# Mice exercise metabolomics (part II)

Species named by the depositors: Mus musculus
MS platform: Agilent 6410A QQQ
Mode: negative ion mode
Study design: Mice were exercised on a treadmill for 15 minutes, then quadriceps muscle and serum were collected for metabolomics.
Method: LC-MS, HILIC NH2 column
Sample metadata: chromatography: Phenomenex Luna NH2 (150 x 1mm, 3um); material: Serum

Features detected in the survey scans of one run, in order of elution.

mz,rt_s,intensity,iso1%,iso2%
474.844,1683,7.2e2,-,-
116.932,1684,7.9e2,-,-
195.036,1684,6.8e2,-,-
285.104,1685,2.0e3,-,-
196.907,1685,1.2e3,-,-
256.244,1685,1.1e3,-,-
289.914,1685,8.8e2,-,-
352.865,1685,7.9e2,-,-
162.847,1685,6.6e2,-,-
855.981,1685,6.5e2,-,-
314.911,1686,1.2e3,-,-
338.902,1686,8.4e2,-,-
341.036,1686,7.7e2,-,-
211.942,1686,6.9e2,-,-
193.062,1687,1.4e3,-,-
227.206,1688,1.4e3,-,-
293.179,1688,8.4e2,-,-
470.255,1688,7.2e2,-,-
290.912,1688,6.9e2,-,-
134.898,1689,1.7e3,-,-
176.899,1689,8.0e2,-,-
173.962,1690,1.6e3,-,-
143.112,1691,1.9e3,-,-
136.896,1691,8.1e2,-,-
503.283,1691,7.7e2,-,-
257.930,1692,1.0e3,-,-
263.059,1692,9.5e2,-,-
116.967,1692,8.8e2,-,-
271.166,1692,8.5e2,-,-
335.905,1692,8.3e2,-,-
241.220,1692,7.2e2,-,-
345.092,1692,7.0e2,-,-
130.998,1692,6.8e2,-,-
209.937,1693,1.8e3,-,-
271.160,1693,1.1e3,-,-
199.175,1694,1.3e3,-,-
255.824,1694,1.1e3,-,-
332.919,1694,9.9e2,-,-
259.924,1694,9.0e2,-,-
273.886,1694,6.8e2,-,-
327.019,1694,6.5e2,-,-
364.893,1695,1.6e3,-,-
314.911,1695,1.2e3,-,-
880.022,1695,7.2e2,-,-
275.111,1695,6.7e2,-,-
235.185,1696,1.4e3,-,-
174.959,1697,1.5e3,-,-
274.056,1697,8.5e2,-,-
219.849,1697,8.4e2,-,-
160.846,1697,8.1e2,-,-
141.019,1697,7.7e2,-,-
230.990,1697,7.1e2,-,-
487.286,1698,9.7e2,-,-
195.911,1698,8.1e2,-,-
234.009,1698,6.7e2,-,-
396.869,1699,1.1e3,-,-
177.048,1700,9.5e2,-,-
332.924,1700,8.9e2,-,-
366.891,1700,8.7e2,-,-
352.861,1700,6.8e2,-,-
280.992,1701,8.8e2,-,-
311.917,1701,8.4e2,-,-
501.271,1701,6.9e2,-,-
293.182,1703,7.6e2,-,-
174.063,1703,7.5e2,-,-
115.084,1704,1.5e3,-,-
209.073,1704,1.0e3,-,-
129.099,1704,9.7e2,-,-
275.111,1704,7.0e2,-,-
284.275,1704,6.8e2,-,-
214.918,1705,1.3e3,-,-
314.911,1705,1.2e3,-,-
230.991,1705,9.0e2,-,-
212.935,1705,6.8e2,-,-
211.936,1705,6.7e2,-,-
235.187,1706,1.4e3,-,-
257.927,1706,9.7e2,-,-
263.062,1706,8.0e2,-,-
330.924,1707,2.0e3,-,-
176.051,1707,1.9e3,-,-
332.918,1707,9.1e2,-,-
489.285,1707,7.9e2,-,-
274.883,1707,7.6e2,-,-
644.960,1707,6.7e2,-,-
143.114,1708,1.6e3,-,-
174.960,1708,1.4e3,-,-
199.810,1708,9.1e2,-,-
195.038,1709,7.7e2,-,-
241.220,1709,7.2e2,-,-
227.206,1710,1.8e3,-,-
195.817,1710,1.2e3,-,-
209.939,1711,1.5e3,-,-
196.910,1711,1.0e3,-,-
255.830,1711,1.0e3,-,-
271.167,1711,8.2e2,-,-
274.059,1712,9.6e2,-,-
192.072,1712,8.3e2,-,-
271.088,1712,7.8e2,-,-
173.961,1713,1.5e3,-,-
208.075,1713,1.4e3,-,-
255.826,1714,1.1e3,-,-
290.911,1714,8.7e2,-,-
257.825,1714,8.2e2,-,-
350.862,1714,7.0e2,-,-
289.914,1714,6.9e2,-,-
284.271,1714,6.9e2,-,-
136.940,1715,1.8e3,-,-
314.908,1715,1.4e3,18,-
297.825,1715,8.7e2,-,-
268.903,1715,8.5e2,-,-
276.935,1715,8.3e2,-,-
136.894,1715,8.0e2,-,-
199.176,1716,1.4e3,-,-
271.161,1716,9.0e2,-,-
121.035,1716,9.0e2,-,-
212.937,1716,8.5e2,-,-
180.996,1716,7.2e2,-,-
316.069,1716,6.5e2,-,-
162.846,1717,7.0e2,-,-
293.186,1720,7.0e2,-,-
129.096,1721,9.1e2,-,-
259.924,1721,7.9e2,-,-
233.046,1721,7.3e2,-,-
694.956,1721,7.2e2,-,-
287.915,1722,1.7e3,-,-
214.919,1722,1.1e3,-,-
313.910,1722,7.2e2,-,-
290.908,1722,6.8e2,-,-
280.986,1723,1.1e3,-,-
234.006,1723,1.0e3,-,-
209.070,1723,9.9e2,-,-
195.814,1726,1.5e3,-,-
257.927,1726,1.1e3,-,-
263.062,1726,9.5e2,-,-
162.844,1726,6.8e2,-,-
171.143,1727,2.1e3,-,-
417.075,1727,1.3e3,-,-
1040.037,1727,1.2e3,-,-
195.908,1727,8.5e2,-,-
350.862,1727,8.0e2,-,-
268.904,1727,6.9e2,-,-
297.828,1727,6.9e2,-,-
160.846,1728,8.6e2,-,-
241.223,1728,6.7e2,-,-
196.907,1729,1.2e3,-,-
59.018,1729,1.0e3,-,-
352.858,1729,7.0e2,-,-
129.092,1730,9.3e2,-,-
289.913,1730,8.3e2,-,-
259.925,1730,8.0e2,-,-
214.917,1731,1.1e3,-,-
280.991,1731,9.5e2,-,-
241.219,1731,8.7e2,-,-
439.115,1731,7.0e2,-,-
193.062,1732,1.5e3,-,-
257.822,1732,9.2e2,-,-
268.908,1732,8.1e2,-,-
195.038,1732,7.2e2,-,-
494.970,1732,6.9e2,-,-
235.185,1733,1.4e3,-,-
287.912,1734,1.8e3,-,-
199.178,1734,1.4e3,-,-
332.918,1734,1.1e3,-,-
199.810,1734,8.4e2,-,-
313.915,1734,7.9e2,-,-
171.146,1735,1.8e3,-,-
208.078,1735,1.6e3,-,-
177.046,1735,1.3e3,-,-
310.907,1735,1.2e3,-,-
271.162,1735,1.1e3,-,-
116.932,1735,9.3e2,-,-
274.057,1735,9.2e2,-,-
176.902,1735,6.7e2,-,-
129.097,1736,8.1e2,-,-
331.925,1736,7.6e2,-,-
174.065,1736,6.8e2,-,-
444.985,1736,6.7e2,-,-
259.928,1738,9.1e2,-,-
197.809,1739,1.8e3,-,-
325.019,1739,1.3e3,-,-
211.931,1739,7.1e2,-,-
290.904,1739,6.8e2,-,-
339.037,1740,1.1e3,-,-
345.092,1740,7.8e2,-,-
241.216,1740,7.7e2,-,-
313.908,1740,7.6e2,-,-
255.822,1740,7.1e2,-,-
141.019,1740,7.1e2,-,-
208.074,1741,1.7e3,-,-
248.045,1741,1.1e3,-,-
250.985,1741,6.5e2,-,-
256.238,1742,1.3e3,-,-
291.097,1742,6.5e2,-,-
230.989,1743,6.7e2,-,-
299.825,1743,6.5e2,-,-
209.938,1744,1.8e3,-,-
263.057,1744,1.2e3,-,-
380.977,1744,9.9e2,-,-
350.868,1744,7.7e2,-,-
241.224,1744,6.7e2,-,-
